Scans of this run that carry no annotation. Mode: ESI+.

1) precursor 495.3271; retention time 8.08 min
152.955/2526
226.950/3893
288.920/7475
341.252/2420
350.301/2368
416.049/2474
435.095/2579
453.298/2368
493.260/3684
493.330/9999

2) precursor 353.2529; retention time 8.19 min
103.057/5949
113.083/7341
124.044/7214
180.080/5569
226.945/5949
235.127/9999
236.131/9746
321.243/5822
350.263/6708
351.248/9872

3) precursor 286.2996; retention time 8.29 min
90.979/1725
167.148/1629
199.015/1469
243.231/9999
244.234/2171
245.237/1374
248.154/1597
261.240/2939
284.163/1405
284.327/1884

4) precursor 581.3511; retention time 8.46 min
140.071/7169
141.168/8002
226.946/9668
235.068/9834
312.007/7665
325.219/7665
379.920/7334
420.244/7665
477.284/7665
485.252/9999

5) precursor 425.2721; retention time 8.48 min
220.933/5263
257.147/4361
263.158/4736
280.168/3460
288.922/9999
293.141/4886
330.144/3911
405.673/4886
422.197/5788
423.281/4285

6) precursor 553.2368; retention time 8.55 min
135.050/7010
208.130/6267
213.924/6267
338.657/6267
419.191/8949
471.363/6116
477.002/6863
489.304/6267
491.989/6565
550.349/9999

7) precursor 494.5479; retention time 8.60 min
226.955/5347
276.098/5347
288.924/9762
381.291/9297
460.289/5461
491.535/7091
492.153/5347
492.316/7091
492.540/9999
492.696/6045

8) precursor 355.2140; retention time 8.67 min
96.963/3233
131.098/2993
288.918/9999
295.274/3473
303.349/3653
313.298/4191
325.212/4311
331.305/3833
335.297/3893
353.259/5271

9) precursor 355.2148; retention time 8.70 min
90.979/4354
97.102/4354
101.038/4947
123.115/4256
220.938/4947
253.943/4455
288.922/9999
335.301/6828
336.293/4750
353.267/6828

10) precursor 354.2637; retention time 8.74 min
111.062/4905
117.076/5771
131.092/4905
203.180/4905
295.280/5481
306.838/4326
313.302/5000
315.828/5289
331.300/9999
336.254/4423

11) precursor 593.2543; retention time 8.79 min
360.244/3452
447.226/3237
460.261/4317
489.258/3526
505.217/7841
506.238/3237
533.246/9999
564.238/3956
565.278/4747
591.415/5181

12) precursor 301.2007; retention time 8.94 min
103.073/972
110.100/931
174.157/952
221.080/1053
222.231/1438
257.247/5590
258.251/9999
258.304/1012
259.250/1356
277.262/1033

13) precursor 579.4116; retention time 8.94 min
149.071/811
276.177/1043
301.212/9999
302.218/3725
303.217/894
428.333/811
493.394/795
558.301/828
577.281/811
577.417/795

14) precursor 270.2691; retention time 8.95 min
149.942/6906
167.150/9999
173.132/7450
182.871/6362
222.856/7999
268.084/7818

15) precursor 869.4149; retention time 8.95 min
131.080/3472
265.091/3472
301.209/9999
302.216/4711
616.342/3801
642.303/5867
643.328/4296
800.409/3553
850.613/3636
866.437/4296

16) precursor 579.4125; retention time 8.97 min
108.100/538
161.097/499
301.210/9999
302.213/3662
303.224/1063
452.232/499
554.482/604
576.372/682
577.400/814
577.500/525

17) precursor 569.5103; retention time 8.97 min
117.034/4138
301.206/9999
302.215/4012
311.269/2738
442.126/3121
445.107/3056
499.157/4520
509.280/3056
551.533/3883
567.366/3501

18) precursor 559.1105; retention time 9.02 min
220.929/1315
244.072/537
300.213/549
301.211/9999
302.213/2536
315.101/731
333.258/526
342.307/549
475.303/560
533.268/560

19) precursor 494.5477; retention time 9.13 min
158.964/3265
288.924/2925
301.207/3878
307.250/2925
427.834/3265
437.345/6324
438.129/2856
444.225/4283
464.808/2925
492.546/9999

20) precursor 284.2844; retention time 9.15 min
107.086/6129
116.102/7424
156.012/7904
159.160/6939
173.149/6294
197.254/7259
249.251/7424
265.242/6294
268.303/9999
278.310/8389

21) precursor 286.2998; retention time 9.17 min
116.122/934
141.128/796
215.890/796
216.880/761
218.922/848
247.057/744
251.203/744
253.163/1038
265.162/761
284.294/9999

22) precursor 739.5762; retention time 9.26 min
359.249/473
378.289/554
378.788/514
380.180/483
381.298/9999
382.301/3928
383.306/1299
523.937/473
614.354/493
729.481/554

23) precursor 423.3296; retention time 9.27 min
88.054/4368
175.149/4368
191.172/4714
220.950/5171
294.201/4714
295.187/7472
313.207/9999
331.215/5057
356.913/5403
392.440/4714

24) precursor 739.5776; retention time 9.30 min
226.960/1237
379.351/530
381.299/9999
382.298/4167
383.308/959
402.272/619
407.133/543
456.832/581
610.469/594
736.357/530

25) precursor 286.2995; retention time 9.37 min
102.096/3443
145.054/5000
180.027/4672
187.029/3197
217.124/3361
226.149/3031
284.292/9999
284.329/3443

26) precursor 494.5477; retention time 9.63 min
226.951/9999
226.996/4445
246.888/4097
270.317/5000
288.923/4724
362.927/4238
452.329/3959
453.334/6598
453.456/3752
492.548/6736

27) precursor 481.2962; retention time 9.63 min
105.075/3149
184.882/2654
242.275/2901
256.268/2715
301.203/2346
389.347/3085
439.321/9999
455.178/2529
457.329/5122
479.495/2654

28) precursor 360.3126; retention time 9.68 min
103.065/2092
105.070/3120
106.072/1774
158.965/8976
221.934/1738
226.950/9999
265.122/1880
267.268/2341
321.174/1774
341.302/3617

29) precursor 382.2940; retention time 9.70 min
185.887/8077
270.229/7694
302.797/9999
322.231/8269
323.902/8849
331.207/8077
337.185/8652
344.893/8460
364.283/8077
364.328/8077

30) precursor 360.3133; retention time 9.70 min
84.975/1144
97.096/1117
103.053/1253
105.069/9999
106.070/926
122.096/4549
158.959/2152
226.948/3569
312.843/1144
342.307/1962

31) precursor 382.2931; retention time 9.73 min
147.123/4369
161.131/5047
163.150/5533
177.133/4466
199.146/4564
245.230/4466
289.247/4564
341.245/6409
365.314/5533
380.360/9999

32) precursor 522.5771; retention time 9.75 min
151.075/4410
175.948/4410
184.888/9999
189.125/4302
207.137/5378
302.981/4840
310.311/3764
445.200/3872
475.334/4410
520.627/4302

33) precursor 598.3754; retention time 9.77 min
128.956/3284
158.969/5969
226.954/9999
232.129/3731
340.363/4477
362.926/4255
396.884/3658
535.384/4180
595.474/3731
596.429/3582

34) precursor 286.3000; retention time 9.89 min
103.073/6047
173.150/5431
173.218/7158
220.938/9999
241.866/6296
260.027/5185
267.888/5925
268.306/6296
284.293/7899
284.329/5801

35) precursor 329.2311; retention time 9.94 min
285.278/3535
285.347/2376
286.278/9999
287.280/6350
293.903/2155
310.310/2155
313.301/2430
326.338/2818
327.299/2320
327.342/2818

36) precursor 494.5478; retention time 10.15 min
158.965/7022
226.948/4203
242.279/5587
262.014/2717
270.316/6305
381.287/3794
454.335/3537
491.290/3178
491.536/2768
492.546/9999

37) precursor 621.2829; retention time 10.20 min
146.118/8170
284.921/4312
445.187/3398
461.230/5291
497.207/3528
533.253/6141
561.283/9999
562.281/8300
593.266/4899
601.258/3725

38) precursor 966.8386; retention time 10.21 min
226.951/1136
413.263/1108
494.566/9999
495.299/4848
495.380/665
495.565/4045
496.309/886
496.576/1094
508.266/651
832.838/679

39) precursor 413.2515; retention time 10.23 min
208.805/1973
231.014/2198
253.138/1928
267.283/2198
301.135/3317
302.148/3362
319.142/2018
410.474/9999
411.311/2913
411.474/9999

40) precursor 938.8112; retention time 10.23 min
226.946/740
430.921/506
466.531/9999
467.296/487
467.537/2998
468.536/918
495.300/656
566.888/562
618.768/506
885.247/525

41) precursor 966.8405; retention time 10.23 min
226.949/923
433.754/493
494.564/9999
495.299/2973
495.464/466
495.569/2656
496.300/712
496.577/994
634.868/449
964.894/528

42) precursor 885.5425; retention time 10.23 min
226.945/1405
294.941/1305
410.468/1506
411.477/1466
413.269/1366
494.566/5141
495.301/9999
495.564/4116
496.298/3855
497.305/1285

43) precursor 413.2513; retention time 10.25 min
109.100/6294
127.114/1975
268.270/2139
301.140/2880
343.255/2180
395.388/2263
396.334/2056
410.472/8271
411.306/2263
411.476/9999

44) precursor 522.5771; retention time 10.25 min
184.889/6414
270.319/2542
320.872/2659
388.854/7164
413.264/2659
413.296/3120
443.241/2484
451.375/3697
452.380/9999
475.308/2832

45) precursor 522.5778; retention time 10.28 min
184.886/6760
242.920/4258
254.883/4258
270.313/7406
320.877/4167
389.846/3890
451.374/9167
519.804/4258
519.836/4629
520.584/9999

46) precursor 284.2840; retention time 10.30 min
96.089/3983
111.115/4352
134.835/3704
181.844/4073
202.968/3611
238.882/4166
243.000/4813
243.883/6019
264.964/4445
282.280/9999

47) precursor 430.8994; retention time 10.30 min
107.965/691
109.100/2003
137.125/984
158.963/2452
174.999/1001
226.951/9999
227.950/1986
283.237/622
311.288/1209
361.183/604

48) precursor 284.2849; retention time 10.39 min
95.086/9999
121.087/8004
150.090/8004
240.879/8362
245.878/7637
247.235/7458
264.903/8183
266.288/8549
267.308/8183
269.042/7637

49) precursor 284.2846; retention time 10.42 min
95.089/9999
115.967/9999
181.206/8752
217.103/7499
225.825/6873
231.045/7656
265.259/6716
266.281/7343
268.309/7343
282.304/8595

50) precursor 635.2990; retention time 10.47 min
158.962/2302
226.950/9999
362.925/6909
430.915/7436
498.896/1974
561.284/7056
562.285/2943
563.298/3966
566.883/2302
633.422/2302

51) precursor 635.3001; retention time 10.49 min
158.968/2891
226.950/9999
362.923/5904
430.913/3524
498.915/2168
533.240/2952
534.257/2380
561.283/5393
562.283/5209
563.298/2832

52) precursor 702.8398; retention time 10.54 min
158.964/3691
226.949/6181
294.990/947
362.927/3847
430.914/9999
431.917/1545
498.903/2287
558.324/899
566.889/2492
634.876/1088

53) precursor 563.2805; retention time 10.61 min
158.964/7207
226.950/5322
294.939/3694
362.925/9999
430.910/5180
434.241/2680
447.220/4563
535.264/7824
535.299/5180
536.283/3513

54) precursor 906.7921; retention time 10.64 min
158.964/2016
226.951/9999
362.924/1846
430.913/1888
494.569/1223
498.896/1888
634.882/1416
761.766/1202
770.841/1503
903.579/1159

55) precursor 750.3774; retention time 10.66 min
226.951/3310
294.943/832
413.264/849
447.899/1188
709.380/9999
710.385/4277
711.386/3718
712.383/1715
713.383/1681
748.850/1138

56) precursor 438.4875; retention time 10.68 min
174.938/5557
184.168/7301
185.881/6191
214.255/7146
301.173/8095
340.346/6031
365.858/6191
371.153/9999
436.489/6506

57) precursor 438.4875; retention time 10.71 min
214.249/4441
215.251/6418
270.311/4813
322.985/5306
348.981/5799
371.171/9999
372.168/5427
421.725/4934
422.461/4441
436.489/3209

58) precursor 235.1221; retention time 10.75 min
104.047/9220
122.057/7058
135.054/7454
186.886/7259
189.880/9019
189.996/7843
196.104/9999

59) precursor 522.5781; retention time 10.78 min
184.888/4206
215.031/2189
253.882/2276
270.317/3048
320.867/5924
388.847/2317
430.365/2447
453.160/2317
519.567/2575
520.578/9999

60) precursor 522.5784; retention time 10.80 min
184.889/4123
226.953/2985
318.866/5542
320.864/4596
388.850/3080
430.924/2606
481.378/3080
483.348/3316
519.560/3080
520.579/9999

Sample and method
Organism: Cyanobacteria
Acquired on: maXis
Preparation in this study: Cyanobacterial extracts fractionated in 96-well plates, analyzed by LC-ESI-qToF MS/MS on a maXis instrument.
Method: LC-ESI-qToF MS/MS, maXis
Study: Cyanobacteria
MassIVE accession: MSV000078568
